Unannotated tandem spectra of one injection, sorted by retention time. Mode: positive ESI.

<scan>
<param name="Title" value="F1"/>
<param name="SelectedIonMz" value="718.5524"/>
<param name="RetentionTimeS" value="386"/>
<mass>575.5022 576.5060 577.5090</mass>
<RelativeIntensity>0.12 0.16 1.00</RelativeIntensity>
</scan>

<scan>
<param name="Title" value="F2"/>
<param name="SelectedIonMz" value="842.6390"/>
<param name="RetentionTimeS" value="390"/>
<mass>184.0732 784.5843 842.6349</mass>
<RelativeIntensity>0.11 1.00 0.23</RelativeIntensity>
</scan>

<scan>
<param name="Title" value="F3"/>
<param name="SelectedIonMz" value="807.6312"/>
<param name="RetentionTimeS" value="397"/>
<mass>184.0730 185.0756 624.5022 748.4969</mass>
<RelativeIntensity>1.00 0.13 0.04 0.04</RelativeIntensity>
</scan>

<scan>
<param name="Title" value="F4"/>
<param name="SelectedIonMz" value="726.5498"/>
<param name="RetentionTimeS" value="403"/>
<mass>203.1811 267.2857 361.2746 362.2784 363.2791 364.2606 365.2655 366.2682 485.2915 486.2937 583.5085 584.5094 585.5170 708.5197</mass>
<RelativeIntensity>0.06 0.06 0.53 0.95 0.67 0.40 0.55 0.26 0.08 0.09 0.05 0.08 1.00 0.07</RelativeIntensity>
</scan>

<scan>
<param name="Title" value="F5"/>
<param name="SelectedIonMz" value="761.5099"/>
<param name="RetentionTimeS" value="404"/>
<mass>86.0982 125.0008 184.0737 184.9621 185.0759 497.3443 759.1631</mass>
<RelativeIntensity>0.04 0.10 1.00 0.06 0.41 0.05 0.20</RelativeIntensity>
</scan>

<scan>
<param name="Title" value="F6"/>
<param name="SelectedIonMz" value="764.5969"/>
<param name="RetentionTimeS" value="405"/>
<mass>184.0737 185.0771 186.0783 187.0809 579.5323 623.5028 764.5952</mass>
<RelativeIntensity>0.10 0.05 0.06 0.01 0.01 0.25 1.00</RelativeIntensity>
</scan>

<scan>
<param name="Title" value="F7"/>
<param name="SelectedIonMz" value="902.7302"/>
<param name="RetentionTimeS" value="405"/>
<mass>184.0743 603.5347 760.5828 836.6118 902.7326</mass>
<RelativeIntensity>0.13 0.07 1.00 0.06 0.64</RelativeIntensity>
</scan>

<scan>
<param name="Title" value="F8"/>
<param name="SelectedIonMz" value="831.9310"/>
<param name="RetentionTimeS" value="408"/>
<mass>184.0726 627.5343 649.5115 773.5035 810.5950 811.5988 812.6052</mass>
<RelativeIntensity>0.46 0.07 0.87 1.00 0.81 0.93 0.26</RelativeIntensity>
</scan>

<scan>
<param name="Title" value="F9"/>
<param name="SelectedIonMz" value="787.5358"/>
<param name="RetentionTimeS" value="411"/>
<mass>124.9996 184.0720 185.0747 525.3726 785.0944</mass>
<RelativeIntensity>0.09 1.00 0.42 0.04 0.15</RelativeIntensity>
</scan>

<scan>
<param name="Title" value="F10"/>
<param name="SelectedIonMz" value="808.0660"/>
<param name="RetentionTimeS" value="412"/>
<mass>184.0725 185.0743 603.5318 625.5172 653.5373 749.5063 786.6000 787.6075 788.6088 789.6115</mass>
<RelativeIntensity>0.99 0.08 0.07 0.22 0.05 0.36 0.48 1.00 0.43 0.04</RelativeIntensity>
</scan>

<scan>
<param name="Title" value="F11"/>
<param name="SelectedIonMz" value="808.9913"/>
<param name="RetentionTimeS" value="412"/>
<mass>184.0723 185.0756 603.5306 625.5234 626.5189 749.5004 749.5272 750.5071 786.6039 787.5948 787.6158 788.6083 789.6323 807.0419</mass>
<RelativeIntensity>1.00 0.06 0.07 0.23 0.16 0.15 0.05 0.20 0.23 0.10 0.05 0.19 0.09 0.05</RelativeIntensity>
</scan>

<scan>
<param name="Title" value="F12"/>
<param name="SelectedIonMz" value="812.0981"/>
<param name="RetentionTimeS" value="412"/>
<mass>124.9993 184.0720 185.0748 186.0765 810.0135</mass>
<RelativeIntensity>0.07 1.00 0.38 0.14 0.08</RelativeIntensity>
</scan>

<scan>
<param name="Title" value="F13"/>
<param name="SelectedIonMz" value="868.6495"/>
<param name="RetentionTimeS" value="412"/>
<mass>184.0723 810.6008 868.6531</mass>
<RelativeIntensity>0.11 1.00 0.20</RelativeIntensity>
</scan>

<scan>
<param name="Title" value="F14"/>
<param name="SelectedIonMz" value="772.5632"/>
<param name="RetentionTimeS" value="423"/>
<mass>184.0734 603.5356 629.5412 630.5450 631.5502 772.5733</mass>
<RelativeIntensity>0.06 0.12 0.19 0.13 0.62 1.00</RelativeIntensity>
</scan>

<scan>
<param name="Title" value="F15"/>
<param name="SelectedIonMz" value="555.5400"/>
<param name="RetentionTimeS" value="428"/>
<mass>264.2696 265.2711 266.2758 267.2780 519.5207 535.5236 537.5319 555.5425</mass>
<RelativeIntensity>0.12 0.28 0.23 0.05 0.08 0.07 1.00 0.17</RelativeIntensity>
</scan>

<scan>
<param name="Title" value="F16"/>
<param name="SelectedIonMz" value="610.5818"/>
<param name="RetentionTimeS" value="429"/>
<mass>311.2588 312.2626 313.2653 337.2758 338.2782 339.2812 575.4949 593.5046</mass>
<RelativeIntensity>0.18 0.33 0.21 0.19 0.40 0.33 1.00 0.29</RelativeIntensity>
</scan>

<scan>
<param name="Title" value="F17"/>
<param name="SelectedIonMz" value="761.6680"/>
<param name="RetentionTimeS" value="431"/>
<mass>184.0725 185.0753 186.0771 743.6285</mass>
<RelativeIntensity>1.00 0.34 0.12 0.06</RelativeIntensity>
</scan>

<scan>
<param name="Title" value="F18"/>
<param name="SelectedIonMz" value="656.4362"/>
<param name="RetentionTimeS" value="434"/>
<mass>291.2096 309.0473 309.2196 311.2567 313.2740 383.2574 385.2634 411.3251 591.3616 599.5086 621.4742 621.4933 621.5270 639.5029</mass>
<RelativeIntensity>0.09 0.13 0.19 0.77 1.00 0.10 0.13 0.10 0.15 0.09 0.15 0.10 0.18 0.62</RelativeIntensity>
</scan>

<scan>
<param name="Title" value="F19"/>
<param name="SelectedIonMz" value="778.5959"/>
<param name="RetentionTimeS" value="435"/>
<mass>389.3042 390.2762 637.5532</mass>
<RelativeIntensity>0.34 0.17 1.00</RelativeIntensity>
</scan>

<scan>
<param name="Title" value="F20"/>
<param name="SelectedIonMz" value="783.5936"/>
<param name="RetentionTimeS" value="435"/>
<mass>184.0733 355.3204 356.3237 641.5494 642.5514</mass>
<RelativeIntensity>0.10 0.07 0.07 0.09 1.00</RelativeIntensity>
</scan>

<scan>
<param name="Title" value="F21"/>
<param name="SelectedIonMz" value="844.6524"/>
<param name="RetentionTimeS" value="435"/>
<mass>184.0729 659.5942 786.5973</mass>
<RelativeIntensity>0.12 0.04 1.00</RelativeIntensity>
</scan>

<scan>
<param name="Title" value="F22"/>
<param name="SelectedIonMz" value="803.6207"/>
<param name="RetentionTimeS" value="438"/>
<mass>184.0729 185.0771 186.0748 225.0998 385.2669 386.2723 579.5315 702.5386 803.6291</mass>
<RelativeIntensity>0.13 0.02 0.02 0.01 0.01 0.02 0.22 0.01 1.00</RelativeIntensity>
</scan>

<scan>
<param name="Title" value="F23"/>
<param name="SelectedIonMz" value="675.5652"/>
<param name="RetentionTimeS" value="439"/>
<mass>59.0635 534.5146 534.5444 577.4996 577.5486 615.1704 616.1513 616.1770 617.1569 675.5632</mass>
<RelativeIntensity>0.22 0.01 0.03 0.08 0.02 0.01 0.06 0.15 0.02 1.00</RelativeIntensity>
</scan>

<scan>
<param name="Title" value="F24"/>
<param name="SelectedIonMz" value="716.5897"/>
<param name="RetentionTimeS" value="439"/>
<mass>184.0730 321.2102 339.2900 378.2814 399.3386 417.3329 506.3670 507.3544 575.5038 601.5209 699.5100 716.5887</mass>
<RelativeIntensity>0.16 0.01 0.04 0.01 0.01 0.01 0.01 0.01 0.18 0.04 0.01 1.00</RelativeIntensity>
</scan>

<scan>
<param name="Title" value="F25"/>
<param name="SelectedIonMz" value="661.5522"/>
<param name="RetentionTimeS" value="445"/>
<mass>313.2737 314.2774 315.2805 316.2833 337.2739 338.2776 363.2896 364.2928 386.2775 387.2794 388.2813 626.5203 644.5302 661.5526</mass>
<RelativeIntensity>0.26 0.50 0.47 0.19 0.37 0.37 0.27 0.33 0.08 0.11 0.08 0.67 1.00 0.89</RelativeIntensity>
</scan>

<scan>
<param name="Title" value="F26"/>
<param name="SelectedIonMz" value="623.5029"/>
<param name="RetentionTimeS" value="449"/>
<mass>313.2732 325.2735 326.2770 337.2743 338.2770 339.2907 340.2968 588.5040 606.5159</mass>
<RelativeIntensity>0.04 0.13 0.12 0.13 0.15 0.04 0.04 1.00 0.19</RelativeIntensity>
</scan>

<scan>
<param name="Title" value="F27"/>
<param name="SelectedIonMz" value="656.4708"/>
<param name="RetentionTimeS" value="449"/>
<mass>281.0176 309.0439 311.2601 313.2720 337.0760 339.2869 369.3367 370.3410 411.3243 591.3696 621.4943 638.5962 639.5254 656.4701</mass>
<RelativeIntensity>0.04 0.12 0.08 0.06 0.04 0.05 0.04 0.04 0.03 0.12 0.04 0.12 0.04 1.00</RelativeIntensity>
</scan>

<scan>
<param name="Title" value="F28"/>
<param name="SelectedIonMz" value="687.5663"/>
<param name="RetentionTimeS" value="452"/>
<mass>312.2392 337.2749 338.2761 339.2886 340.2919 341.2957 342.2986 386.2723 387.2797 389.3068 390.3090 652.5285 670.5367 687.5656</mass>
<RelativeIntensity>0.04 0.05 0.04 0.12 0.27 0.29 0.13 0.05 0.06 0.03 0.04 0.15 0.36 1.00</RelativeIntensity>
</scan>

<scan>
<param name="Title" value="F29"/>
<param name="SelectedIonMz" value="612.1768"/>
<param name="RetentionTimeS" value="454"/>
<mass>264.2395 311.2585 312.2615 313.2724 314.2768 315.2798 337.2734 338.2768 339.2810 340.2929 341.2959 576.5052 577.5076 595.5194</mass>
<RelativeIntensity>0.06 0.06 0.10 0.46 0.61 0.39 0.33 0.57 0.46 0.15 0.10 0.24 1.00 0.13</RelativeIntensity>
</scan>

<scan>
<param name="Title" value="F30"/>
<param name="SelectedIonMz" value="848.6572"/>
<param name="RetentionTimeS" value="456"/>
<mass>184.0726 549.4867 557.3805 575.5031 577.5162 665.5450 707.5924 789.5032 790.6167 813.6283</mass>
<RelativeIntensity>0.31 0.12 0.05 0.23 0.18 0.05 1.00 0.08 0.19 0.04</RelativeIntensity>
</scan>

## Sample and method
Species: Mus musculus
Run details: medium: high fat diet for 10 weeks; method: QTOF positive mode; material: liver; genotype: knockout
Project: Metabolomics Workbench ST000683 - GNPS - Untargeted Lipidomics for hepatic lipid profile wild type versus knockout
